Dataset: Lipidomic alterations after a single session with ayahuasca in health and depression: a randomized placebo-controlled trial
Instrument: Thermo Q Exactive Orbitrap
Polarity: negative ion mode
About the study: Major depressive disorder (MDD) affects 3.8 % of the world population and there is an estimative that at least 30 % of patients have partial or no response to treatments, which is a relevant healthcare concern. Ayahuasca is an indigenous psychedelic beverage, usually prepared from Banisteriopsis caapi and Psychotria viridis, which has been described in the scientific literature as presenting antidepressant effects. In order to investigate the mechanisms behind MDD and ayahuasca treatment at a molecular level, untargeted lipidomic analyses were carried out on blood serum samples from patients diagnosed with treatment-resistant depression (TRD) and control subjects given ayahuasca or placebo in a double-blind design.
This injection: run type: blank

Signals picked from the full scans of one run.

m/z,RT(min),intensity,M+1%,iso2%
678.9567,13.36,2.9e5,-,-
285.9939,13.36,2.8e5,-,-
155.1077,13.36,2.5e5,-,-
434.9804,13.36,2.5e5,-,-
125.0608,13.36,2.3e5,-,-
150.0018,13.36,2.1e5,-,-
193.9620,13.37,4.4e5,-,-
213.0768,13.37,4.0e5,-,-
342.9488,13.37,3.7e5,-,-
197.9631,13.37,2.5e5,-,-
541.0023,13.37,2.1e5,-,-
298.1569,13.37,2.1e5,-,-
309.0318,13.39,4.5e5,-,-
258.9842,13.39,4.3e5,-,-
389.0764,13.39,4.0e5,-,-
385.0017,13.39,3.6e5,-,-
401.9997,13.39,3.5e5,-,-
188.9718,13.39,3.1e5,-,-
402.9975,13.39,3.0e5,-,-
510.9669,13.39,2.9e5,-,-
255.9488,13.39,2.8e5,-,-
260.9457,13.39,2.4e5,-,-
220.9809,13.39,1.8e5,-,-
260.9816,13.39,1.8e5,-,-
141.0118,13.40,4.3e5,-,-
386.9826,13.40,3.3e5,-,-
183.0329,13.40,3.2e5,-,-
462.9690,13.40,3.2e5,-,-
205.9618,13.40,3.1e5,-,-
188.0103,13.40,2.8e5,-,-
352.9776,13.40,2.8e5,-,-
256.9458,13.40,2.8e5,-,-
560.9879,13.40,2.5e5,-,-
580.9690,13.41,4.4e5,-,-
361.9897,13.41,4.1e5,-,-
738.9608,13.41,3.7e5,-,-
270.9749,13.41,3.2e5,-,-
351.0158,13.41,3.2e5,-,-
189.9795,13.41,3.1e5,-,-
785.0067,13.41,2.8e5,-,-
582.9416,13.41,2.3e5,-,-
148.9700,13.41,1.6e5,-,-
569.9501,13.42,2.8e5,-,-
763.0127,13.42,2.3e5,-,-
756.9250,13.42,2.1e5,-,-
301.0021,13.42,2.0e5,-,-
271.0106,13.42,1.8e5,-,-
502.9883,13.44,3.5e5,-,-
498.9660,13.44,3.4e5,-,-
584.9916,13.44,2.8e5,-,-
206.9803,13.44,2.6e5,-,-
525.9871,13.44,2.2e5,-,-
213.0155,13.44,2.0e5,-,-
748.9187,13.45,4.4e5,-,-
509.0050,13.45,4.1e5,-,-
600.0089,13.45,4.1e5,-,-
610.9948,13.45,3.8e5,-,-
198.1135,13.45,3.7e5,-,-
376.9869,13.45,3.1e5,-,-
750.9085,13.45,3.0e5,-,-
461.0054,13.45,2.4e5,-,-
536.2708,13.45,2.2e5,-,-
359.2077,13.45,2.2e5,-,-
429.2490,13.45,2.0e5,-,-
554.9715,13.46,4.0e5,-,-
216.9845,13.46,3.6e5,-,-
832.9127,13.46,3.3e5,-,-
380.0044,13.46,3.2e5,-,-
418.9704,13.46,2.1e5,-,-
467.2050,13.46,2.1e5,-,-
820.9606,13.46,1.7e5,-,-
814.9442,13.47,2.9e5,-,-
508.9365,13.47,2.5e5,-,-
352.9177,13.47,2.3e5,-,-
630.9587,13.47,2.2e5,-,-
226.1450,13.47,1.8e5,-,-
508.2400,13.47,1.5e5,-,-
494.2243,13.48,3.7e5,-,-
425.0402,13.48,3.2e5,-,-
209.9689,13.48,2.9e5,-,-
483.3096,13.48,2.8e5,-,-
534.9846,13.48,2.8e5,-,-
365.1371,13.48,2.6e5,-,-
773.9766,13.48,2.3e5,-,-
411.1790,13.48,2.2e5,-,-
353.1373,13.48,2.0e5,-,-
361.2231,13.48,2.0e5,-,-
712.9606,13.48,1.8e5,-,-
341.1968,13.48,1.4e5,-,-
204.0264,13.50,4.1e5,-,-
732.9451,13.50,3.5e5,-,-
473.2755,13.50,3.3e5,-,-
189.0072,13.50,3.1e5,-,-
617.9585,13.50,2.4e5,-,-
225.1131,13.50,2.3e5,-,-
127.0764,13.50,1.8e5,-,-
758.9577,13.50,1.7e5,-,-
221.9993,13.51,4.1e5,-,-
542.9914,13.51,2.9e5,-,-
525.0187,13.51,2.6e5,-,-
382.9820,13.51,1.9e5,-,-
157.0355,13.52,3.6e5,-,-
601.0052,13.52,2.8e5,-,-
343.1761,13.52,1.9e5,-,-
127.9964,13.52,1.6e5,-,-
341.1605,13.52,1.4e5,-,-
618.9768,13.53,3.7e5,-,-
363.0075,13.53,3.4e5,-,-
461.2390,13.53,3.1e5,-,-
331.1762,13.53,2.7e5,-,-
129.9757,13.53,2.1e5,-,-
301.1654,13.53,1.9e5,-,-
236.9714,13.53,1.9e5,-,-
491.2490,13.53,1.5e5,-,-
219.9989,13.54,3.5e5,-,-
220.0105,13.54,2.3e5,-,-
276.9312,13.54,2.1e5,-,-
616.9867,13.54,1.9e5,-,-
447.2237,13.54,1.5e5,-,-
197.9630,13.55,3.3e5,-,-
213.0767,13.55,1.7e5,-,-
451.0433,13.55,1.6e5,-,-
421.0507,13.57,2.5e5,-,-
433.2082,13.57,2.2e5,-,-
468.3067,13.57,2.1e5,-,-
433.2440,13.57,1.9e5,-,-
100.9335,13.57,1.4e5,-,-
204.9930,13.57,1.3e5,-,-
489.2702,13.58,3.4e5,-,-
227.1652,13.58,2.3e5,-,-
216.9827,13.58,2.1e5,-,-
403.2338,13.58,2.0e5,-,-
301.1293,13.58,1.5e5,-,-
357.1561,13.58,1.2e5,-,-
543.2830,13.58,1.1e5,-,-
125.9000,13.59,2.8e5,-,-
327.1805,13.59,2.8e5,-,-
359.2078,13.59,2.8e5,-,-
429.2129,13.59,2.7e5,-,-
389.1817,13.59,2.3e5,-,-
459.2597,13.59,2.3e5,-,-
419.2286,13.59,2.3e5,-,-
503.2864,13.59,1.9e5,-,-
327.1450,13.59,1.5e5,-,-
313.1294,13.59,1.5e5,-,-
443.2284,13.59,1.1e5,-,-
451.2103,13.60,2.3e5,-,-
145.0869,13.60,2.0e5,-,-
457.2804,13.60,1.6e5,-,-
393.1688,13.60,1.3e5,-,-
304.9641,13.60,1.3e5,-,-
141.0111,13.62,3.5e5,-,-
345.1553,13.62,3.0e5,-,-
375.2387,13.62,1.8e5,-,-
230.0279,13.62,1.5e5,-,-
501.3067,13.62,1.2e5,-,-
122.0247,13.62,1.1e5,-,-
141.0612,13.63,1.5e5,-,-
353.1371,13.63,8.9e4,-,-
136.8630,13.64,4.3e5,-,-
159.1025,13.64,2.2e5,-,-
785.0060,13.64,1.6e5,-,-
141.0243,13.64,1.6e5,-,-
385.1868,13.64,1.4e5,-,-
361.9893,13.64,1.0e5,-,-
217.0904,13.65,4.4e5,-,-
216.9195,13.65,3.9e5,-,-
682.0111,13.65,1.4e5,-,-
139.0764,13.65,1.4e5,-,-
126.9049,13.65,1.3e5,-,-
273.0980,13.65,1.0e5,-,-
363.2026,13.65,9.6e4,-,-
137.0606,13.65,9.4e4,-,-
375.2022,13.66,2.3e5,-,-
343.1759,13.66,1.4e5,-,-
262.9495,13.66,1.1e5,-,-
271.1914,13.66,9.6e4,-,-
141.0112,13.68,3.7e5,-,-
125.8997,13.68,2.7e5,-,-
467.2872,13.68,1.1e5,-,-
291.0076,13.68,1.1e5,-,-
136.0164,13.68,9.9e4,-,-
165.0407,13.68,7.8e4,-,-
127.8972,13.69,1.7e5,-,-
301.1654,13.70,1.9e5,-,-
209.0042,13.70,1.0e5,-,-
113.0244,13.70,1.0e5,-,-
157.9940,13.70,8.9e4,-,-
224.0230,13.71,1.1e5,-,-
361.1866,13.71,1.0e5,-,-
636.9748,13.71,9.0e4,-,-
118.0411,13.71,8.7e4,-,-
174.0018,13.73,3.8e5,-,-
125.9002,13.73,3.3e5,-,-
247.0135,13.73,2.9e5,-,-
141.0625,13.73,1.6e5,-,-
141.0121,13.74,2.9e5,-,-
226.1448,13.74,1.4e5,-,-
303.1448,13.74,9.4e4,-,-
270.2158,13.74,8.0e4,-,-
292.9048,13.75,1.1e5,-,-
336.9398,13.75,9.8e4,-,-
475.2542,13.75,9.3e4,-,-
358.9344,13.76,3.8e5,-,-
352.9172,13.76,3.8e5,-,-
434.9197,13.76,2.7e5,-,-
516.9218,13.76,2.2e5,-,-
178.9506,13.76,1.6e5,-,-
216.9093,13.76,1.1e5,-,-
256.9454,13.76,8.7e4,-,-
282.9481,13.78,1.9e5,-,-
440.9372,13.78,1.3e5,-,-
260.9536,13.78,1.1e5,-,-
117.0193,13.79,3.6e5,-,-
178.9631,13.79,2.9e5,-,-
201.9969,13.79,1.1e5,-,-
227.0529,13.79,9.7e4,-,-
187.0610,13.79,7.3e4,-,-
139.0764,13.79,6.9e4,-,-
214.8327,13.80,1.1e5,-,-
148.9700,13.81,2.1e5,-,-
147.9629,13.81,2.1e5,-,-
285.0651,13.81,1.2e5,-,-
285.2706,13.81,6.6e4,-,-
127.8973,13.82,8.9e4,-,-
122.0248,13.82,7.1e4,-,-
197.1182,13.84,7.9e4,-,-
169.1233,13.84,7.2e4,-,-
310.9484,13.84,7.0e4,-,-
412.8948,13.84,6.9e4,-,-
217.0870,13.85,1.0e5,-,-
290.1693,13.85,7.4e4,-,-
257.1760,13.86,8.3e4,-,-
411.3478,13.86,7.5e4,-,-
270.2521,13.87,6.7e4,-,-
126.9872,13.90,7.0e4,-,-
163.0764,13.91,6.5e4,-,-
253.1557,13.92,7.1e4,-,-
